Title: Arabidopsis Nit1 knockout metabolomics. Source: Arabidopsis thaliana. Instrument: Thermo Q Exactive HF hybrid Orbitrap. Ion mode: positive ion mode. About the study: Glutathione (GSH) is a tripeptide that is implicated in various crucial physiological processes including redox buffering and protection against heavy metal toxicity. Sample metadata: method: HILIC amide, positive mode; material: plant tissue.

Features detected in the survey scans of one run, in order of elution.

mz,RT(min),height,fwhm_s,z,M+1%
203.1580,2.51,4.3e6,2,-,-
128.1435,2.51,2.1e6,3,-,-
302.1602,2.51,1.8e6,4,-,-
136.0619,2.51,1.4e6,4,-,-
92.0370,2.51,1.1e6,4,-,-
119.0527,2.53,8.1e6,2,-,-
192.0657,2.54,9.2e6,7,1,10
271.1656,2.54,6.4e6,10,-,-
165.1276,2.54,6.4e6,7,1,13
127.0504,2.54,3.8e6,3,-,-
183.1382,2.54,3.6e6,7,1,11
107.0857,2.54,3.5e6,5,-,-
284.1133,2.54,3.5e6,6,-,-
425.1577,2.54,3.2e6,7,-,-
234.1339,2.54,2.9e6,5,1,15
180.0869,2.54,2.9e6,14,-,-
123.0806,2.54,2.7e6,7,-,-
285.0973,2.54,2.5e6,5,1,17
167.1069,2.54,2.5e6,5,1,12
149.0963,2.54,2.5e6,7,-,-
179.1432,2.54,2.4e6,7,-,-
282.1551,2.54,2.0e6,21,-,-
369.1912,2.54,1.7e6,6,1,21
103.1248,2.54,1.6e6,3,-,-
268.1396,2.54,1.6e6,5,-,-
121.1013,2.54,1.5e6,8,-,-
205.0710,2.54,1.2e6,5,-,-
105.0701,2.54,1.2e6,7,-,-
205.1226,2.54,1.2e6,6,-,-
432.2597,2.54,1.1e6,7,1,24
266.2442,2.55,4.6e6,2,-,-
146.1177,2.55,3.3e6,3,-,-
147.1170,2.55,3.1e6,7,-,-
144.9824,2.57,6.3e6,15,-,-
189.1276,2.57,4.9e6,7,-,-
442.1714,2.57,3.8e6,5,1,23
207.0768,2.57,2.6e6,6,-,-
218.1292,2.57,1.8e6,2,-,-
190.1077,2.57,1.2e6,6,-,-
139.1232,2.59,1.1e6,3,-,-
191.1433,2.60,6.9e6,10,1,15
359.1706,2.60,5.5e6,8,1,18
371.2070,2.60,5.3e6,8,1,24
209.1539,2.60,5.1e6,10,-,-
116.0708,2.60,4.1e6,22,-,-
237.1125,2.60,3.7e6,7,1,15
189.1423,2.60,2.3e6,2,-,-
298.0563,2.60,1.9e6,5,-,-
133.1013,2.61,4.1e6,8,1,11
137.0963,2.61,2.7e6,8,1,10
341.1713,2.61,2.4e6,6,1,18
124.0871,2.61,1.0e6,10,-,-
81.0336,2.62,3.8e6,3,1,7
121.0722,2.62,1.0e6,6,-,-
197.1175,2.63,5.0e6,7,1,11
178.0899,2.63,3.5e6,6,1,8
299.0530,2.63,2.9e6,6,1,11
376.1971,2.63,1.8e6,10,1,20
366.2128,2.63,1.4e6,10,1,15
81.0336,2.64,4.7e6,4,1,6
170.0814,2.64,4.3e6,4,1,7
196.0641,2.64,3.4e6,53,-,-
262.0714,2.64,2.7e6,10,1,16
288.1446,2.64,2.4e6,6,1,13
280.1032,2.64,2.3e6,11,1,12
248.1115,2.64,1.5e6,14,-,-
188.0920,2.64,1.3e6,8,-,-
526.2655,2.64,1.2e6,6,1,28
124.0871,2.65,1.1e6,5,-,-
186.0764,2.65,1.1e6,10,-,-
81.0336,2.65,3.9e6,1,-,-
83.0605,2.65,1.1e6,21,-,-
132.1021,2.65,1.0e6,3,-,-
147.0952,2.66,3.0e6,2,-,-
135.0918,2.67,1.7e6,4,-,-
88.1122,2.68,8.2e6,1,-,-
223.1332,2.68,5.6e6,13,1,13
139.9149,2.68,1.9e6,14,-,-
146.0813,2.68,1.3e6,11,-,-
385.1862,2.68,1.3e6,7,1,20
266.1602,2.69,1.6e6,8,1,10
100.0759,2.69,7.4e6,6,-,-
125.1075,2.69,3.3e6,2,-,-
188.1186,2.71,2.7e6,2,1,10
103.0578,2.71,2.5e6,7,-,-
132.0657,2.71,2.1e6,5,1,9
418.2077,2.72,9.1e6,9,1,22
130.0501,2.72,6.6e6,17,-,-
369.1186,2.72,6.4e6,7,1,18
352.1508,2.72,3.2e6,7,-,-
80.1342,2.72,3.0e6,3,-,-
114.0552,2.72,1.9e6,5,-,-
239.1282,2.72,1.6e6,8,1,14
88.0758,2.75,3.2e6,3,-,-
130.0500,2.75,6.1e6,3,-,-
192.0505,2.76,2.4e6,6,-,-
364.0880,2.76,2.4e6,7,1,17
116.0708,2.76,1.9e6,14,-,-
225.0929,2.76,1.3e6,9,-,-
225.0554,2.76,1.1e6,8,-,-
114.1279,2.77,4.8e6,1,1,12
118.1227,2.77,4.7e6,1,1,9
119.0493,2.77,2.6e6,4,-,-
427.0819,2.77,1.4e6,3,-,-
225.0161,2.77,1.1e6,4,-,-
100.0758,2.79,7.2e6,2,-,-
132.1384,2.80,8.0e6,3,1,9
204.1135,2.80,5.2e6,3,1,13
88.0758,2.80,3.1e6,3,-,-
221.1288,2.80,1.4e6,3,-,-
109.0762,2.80,1.4e6,3,-,-
409.1110,2.82,6.4e6,6,1,18
386.1212,2.82,5.8e6,10,-,-
432.1870,2.82,4.4e6,9,1,20
161.1108,2.82,4.3e6,2,-,-
277.1549,2.82,1.9e6,3,-,-
790.2775,2.82,1.9e6,6,1,37
97.0286,2.82,1.3e6,11,-,-
179.0704,2.82,1.2e6,5,-,-
147.0442,2.83,7.0e6,4,1,9
310.1499,2.83,3.6e6,10,1,15
91.0544,2.83,3.5e6,4,1,5
795.2323,2.83,2.3e6,4,1,40
192.0420,2.83,2.3e6,4,-,-
92.0370,2.83,1.4e6,2,-,-
181.0860,2.83,1.2e6,6,-,-
205.0864,2.83,1.2e6,7,-,-
401.1603,2.83,1.1e6,6,-,-
811.2063,2.83,1.1e6,5,1,43
568.2395,2.83,1.1e6,7,1,45
242.1028,2.83,1.0e6,5,-,-
366.2128,2.83,1.0e6,5,-,-
298.1865,2.84,5.4e6,8,1,12
119.0493,2.84,2.8e6,3,-,-
99.0918,2.84,2.6e6,2,-,-
538.2290,2.84,2.5e6,8,1,32
265.1075,2.84,2.3e6,6,1,13
111.0918,2.85,2.7e6,4,-,-
142.0977,2.85,2.4e6,2,-,-
124.0871,2.85,1.3e6,10,-,-
281.1598,2.86,2.2e6,8,-,-
371.2069,2.86,2.1e6,9,-,-
119.1068,2.86,1.9e6,8,-,-
176.0708,2.86,1.8e6,8,-,-
130.1228,2.88,2.2e6,3,-,-
219.1129,2.88,1.8e6,3,1,15
460.2911,2.89,1.1e6,2,-,-
191.1432,2.90,5.4e6,9,-,-
81.0336,2.90,2.4e6,3,-,-
210.1570,2.90,2.0e6,8,-,-
200.0920,2.90,1.9e6,6,-,-
207.1135,2.90,1.2e6,2,-,-
86.0965,2.91,1.8e6,2,-,-
100.0758,2.91,7.3e6,9,-,-
119.0857,2.91,3.0e6,3,-,-
118.0652,2.93,2.6e6,5,-,-
91.0544,2.93,2.1e6,5,-,-
92.0370,2.93,1.3e6,3,-,-
146.0636,2.93,6.6e6,72,-,-
170.1177,2.93,5.1e6,6,1,9
179.1432,2.93,4.9e6,6,1,13
113.0598,2.93,4.0e6,3,1,7
780.5541,2.93,2.9e6,7,1,47
346.0774,2.93,2.9e6,7,-,-
118.1228,2.93,2.3e6,3,-,-
107.0857,2.93,2.2e6,6,-,-
121.1013,2.93,2.2e6,6,1,6
151.0755,2.93,1.9e6,6,1,8
105.0701,2.93,1.5e6,4,-,-
151.1483,2.93,1.3e6,5,1,7
133.1013,2.93,1.2e6,9,-,-
195.0654,2.93,1.2e6,5,1,15
299.0532,2.93,1.2e6,3,-,-
123.0806,2.94,6.5e6,2,1,8
81.0336,2.94,2.9e6,4,1,9
409.1838,2.94,1.9e6,3,1,16
758.5696,2.94,1.6e6,9,1,46
485.1659,2.94,1.6e6,6,1,26
150.0996,2.94,1.3e6,4,-,-
432.2597,2.95,4.2e6,6,1,21
165.1276,2.95,3.3e6,6,1,12
217.1266,2.95,2.7e6,5,-,-
118.0653,2.95,2.6e6,7,-,-
198.1127,2.95,2.1e6,5,1,14
782.5692,2.95,1.8e6,13,1,39
369.1913,2.95,1.5e6,6,1,29
93.0700,2.95,1.2e6,5,-,-
100.0758,2.96,7.4e6,5,-,-
144.9823,2.97,5.2e6,5,-,-
60.0810,2.97,3.3e6,2,-,-
95.0605,2.98,1.4e6,2,-,-
123.0806,3.00,4.7e6,3,-,-
446.2751,3.00,3.3e6,2,1,23
381.1145,3.00,3.2e6,9,-,-
139.9148,3.00,2.7e6,6,-,-
778.5388,3.00,1.5e6,9,-,-
113.0347,3.00,1.3e6,3,-,-
143.0817,3.00,1.3e6,4,-,-
563.2971,3.00,1.9e6,3,1,30
182.1501,3.00,1.7e6,2,-,-
